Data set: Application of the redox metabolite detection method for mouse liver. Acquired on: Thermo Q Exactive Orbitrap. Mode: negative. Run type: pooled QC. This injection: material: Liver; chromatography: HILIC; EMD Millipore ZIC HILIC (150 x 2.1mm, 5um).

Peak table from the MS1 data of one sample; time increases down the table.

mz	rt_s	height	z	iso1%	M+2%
181.087	53	2.1e4	-	-	-
134.048	55	3.8e4	-	-	-
80.012	55	2.2e4	-	-	-
163.077	56	2.9e4	-	-	-
381.232	56	2.7e4	-	-	-
236.173	56	2.7e4	-	-	-
292.192	56	2.3e4	-	-	-
235.134	56	1.8e4	-	-	-
116.035	56	1.6e4	-	-	-
213.016	58	2.6e4	-	-	-
162.983	58	2.2e4	-	-	-
97.030	58	2.1e4	-	-	-
186.158	58	1.6e4	-	-	-
125.900	59	3.0e4	-	-	-
178.978	59	1.9e4	-	-	-
130.051	59	1.8e4	-	-	-
152.072	59	1.7e4	-	-	-
94.977	59	1.7e4	-	-	-
314.887	59	1.6e4	-	-	-
123.009	61	2.1e4	-	-	-
336.870	61	2.0e4	-	-	-
295.207	61	1.9e4	-	-	-
275.169	61	1.9e4	-	-	-
86.025	61	1.8e4	-	-	-
169.135	61	1.8e4	-	-	-
431.031	61	1.7e4	-	-	-
130.087	61	1.7e4	-	-	-
207.012	62	4.0e4	-	-	-
227.207	62	2.5e4	-	-	-
126.093	62	2.1e4	-	-	-
88.988	62	1.8e4	-	-	-
172.106	62	1.8e4	-	-	-
426.861	62	1.7e4	-	-	-
297.918	62	1.7e4	-	-	-
146.966	62	1.6e4	-	-	-
229.145	62	1.6e4	-	-	-
280.903	63	3.0e4	-	-	-
163.004	64	1.7e4	-	-	-
416.843	64	1.6e4	-	-	-
86.000	65	3.2e4	-	-	-
282.911	65	2.9e4	-	-	-
225.150	65	2.0e4	-	-	-
153.992	65	1.8e4	-	-	-
107.934	67	8.0e4	-	-	-
125.900	67	3.9e4	-	-	-
213.150	67	2.9e4	-	-	-
259.955	67	2.4e4	-	-	-
167.108	67	1.7e4	-	-	-
299.914	67	1.6e4	-	-	-
221.182	68	3.3e4	-	-	-
121.041	68	2.8e4	-	-	-
130.096	68	1.7e4	-	-	-
260.880	68	1.7e4	-	-	-
93.035	70	1.4e5	-	-	-
277.218	70	2.2e4	-	-	-
165.031	70	2.0e4	-	-	-
145.087	70	2.0e4	-	-	-
139.015	70	1.6e4	-	-	-
490.875	70	1.6e4	-	-	-
183.139	71	3.0e4	-	-	-
143.916	71	2.7e4	-	-	-
159.103	71	2.5e4	-	-	-
179.057	71	2.2e4	-	-	-
191.129	71	1.9e4	-	-	-
126.020	71	1.8e4	-	-	-
119.050	71	1.8e4	-	-	-
257.925	71	1.7e4	-	-	-
118.993	71	1.7e4	-	-	-
215.093	71	1.7e4	-	-	-
212.835	73	4.4e4	-	-	-
214.833	73	3.0e4	-	-	-
144.976	73	2.8e4	-	-	-
194.940	73	2.1e4	-	-	-
206.163	73	2.1e4	-	-	-
156.952	73	1.8e4	-	-	-
376.863	73	1.6e4	-	-	-
231.006	73	1.6e4	-	-	-
212.075	74	3.2e4	-	-	-
166.958	74	2.3e4	-	-	-
112.999	74	2.2e4	-	-	-
123.056	74	2.2e4	-	-	-
280.207	74	1.9e4	-	-	-
146.966	74	1.7e4	-	-	-
185.046	74	1.6e4	-	-	-
699.483	74	1.6e4	-	-	-
156.943	76	4.3e4	-	-	-
134.047	76	3.5e4	-	-	-
109.029	76	2.1e4	-	-	-
221.155	76	1.9e4	-	-	-
94.030	76	1.8e4	-	-	-
116.934	77	1.1e5	-	-	-
196.867	77	6.3e4	-	-	-
336.870	77	2.3e4	-	-	-
203.834	77	2.1e4	-	-	-
97.030	77	1.8e4	-	-	-
206.047	77	1.6e4	-	-	-
276.932	79	4.3e4	-	-	-
205.832	79	2.0e4	-	-	-
94.984	79	1.9e4	-	-	-
319.899	79	1.8e4	-	-	-
139.040	79	1.6e4	-	-	-
132.930	80	5.6e4	-	-	-
244.985	80	3.2e4	-	-	-
416.843	80	2.1e4	-	-	-
201.077	80	2.0e4	-	-	-
113.097	80	1.8e4	-	-	-
191.020	80	1.6e4	-	-	-
125.900	82	4.4e4	-	-	-
283.255	82	3.7e4	-	-	-
134.865	82	2.9e4	-	-	-
116.072	82	1.9e4	-	-	-
259.921	82	1.7e4	-	-	-
153.031	82	1.7e4	-	-	-
409.167	82	1.6e4	-	-	-
179.056	83	2.1e4	-	-	-
251.202	83	1.6e4	-	-	-
194.869	85	6.7e4	-	-	-
141.056	85	2.8e4	-	-	-
143.916	85	2.5e4	-	-	-
126.020	85	2.1e4	-	-	-
268.924	85	1.8e4	-	-	-
142.051	85	1.7e4	-	-	-
170.997	85	1.7e4	-	-	-
125.900	86	3.9e4	-	-	-
173.118	86	3.0e4	-	-	-
121.066	86	1.6e4	-	-	-
168.050	86	1.6e4	-	-	-
134.047	88	3.7e4	-	-	-
123.009	88	2.3e4	-	-	-
215.093	88	1.9e4	-	-	-
466.988	88	1.6e4	-	-	-
312.914	89	2.5e4	-	-	-
119.050	89	2.3e4	-	-	-
166.066	89	2.2e4	-	-	-
167.108	89	2.0e4	-	-	-
313.079	89	1.9e4	-	-	-
236.078	89	1.9e4	-	-	-
139.040	89	1.7e4	-	-	-
136.017	89	1.7e4	-	-	-
77.970	91	1.9e4	-	-	-
232.925	91	1.9e4	-	-	-
262.907	91	1.7e4	-	-	-
130.993	92	2.2e4	-	-	-
236.125	92	1.6e4	-	-	-
159.103	94	2.5e4	-	-	-
197.155	94	2.5e4	-	-	-
92.025	94	1.8e4	-	-	-
118.993	94	1.7e4	-	-	-
112.999	94	1.6e4	-	-	-
257.925	95	1.8e4	-	-	-
163.040	95	2.8e4	-	-	-
212.075	95	2.6e4	-	-	-
191.129	95	1.8e4	-	-	-
178.095	95	1.6e4	-	-	-
130.051	95	1.6e4	-	-	-
215.129	95	1.6e4	-	-	-
211.145	97	2.0e4	-	-	-
242.176	97	1.8e4	-	-	-
162.960	98	8.1e4	-	-	-
214.189	98	1.8e4	-	-	-
179.071	98	1.7e4	-	-	-
377.237	98	1.7e4	-	-	-
114.020	100	2.3e4	-	-	-
136.974	100	2.3e4	-	-	-
197.082	100	1.7e4	-	-	-
207.103	100	1.6e4	-	-	-
145.087	101	2.3e4	-	-	-
125.097	101	2.0e4	-	-	-
116.072	101	2.0e4	-	-	-
130.993	101	2.0e4	-	-	-
167.071	101	2.0e4	-	-	-
239.129	101	1.9e4	-	-	-
80.012	101	1.8e4	-	-	-
88.988	101	1.6e4	-	-	-
94.030	101	1.6e4	-	-	-
125.900	103	3.2e4	-	-	-
252.073	103	3.1e4	-	-	-
139.040	103	1.7e4	-	-	-
745.507	104	6.8e4	1	56	-
213.015	104	3.0e4	-	-	-
223.076	104	2.5e4	-	-	-
123.045	104	2.2e4	-	-	-
327.190	104	2.1e4	-	-	-
425.259	104	1.7e4	-	-	-
140.035	104	1.7e4	-	-	-
97.029	104	1.6e4	-	-	-
416.761	106	2.8e4	-	-	-
402.746	106	2.6e4	-	-	-
236.174	106	1.9e4	-	-	-
819.522	106	1.1e5	1	51	21
865.508	106	1.1e5	1	55	-
806.502	106	1.0e5	1	61	-
465.304	106	8.8e4	1	24	-
817.507	106	7.1e4	-	-	-
773.538	106	6.9e4	1	44	-
459.294	106	5.9e4	1	31	-
771.523	106	4.7e4	1	73	-
93.019	106	2.7e4	-	-	-
221.118	106	2.5e4	-	-	-
83.014	106	2.3e4	-	-	-
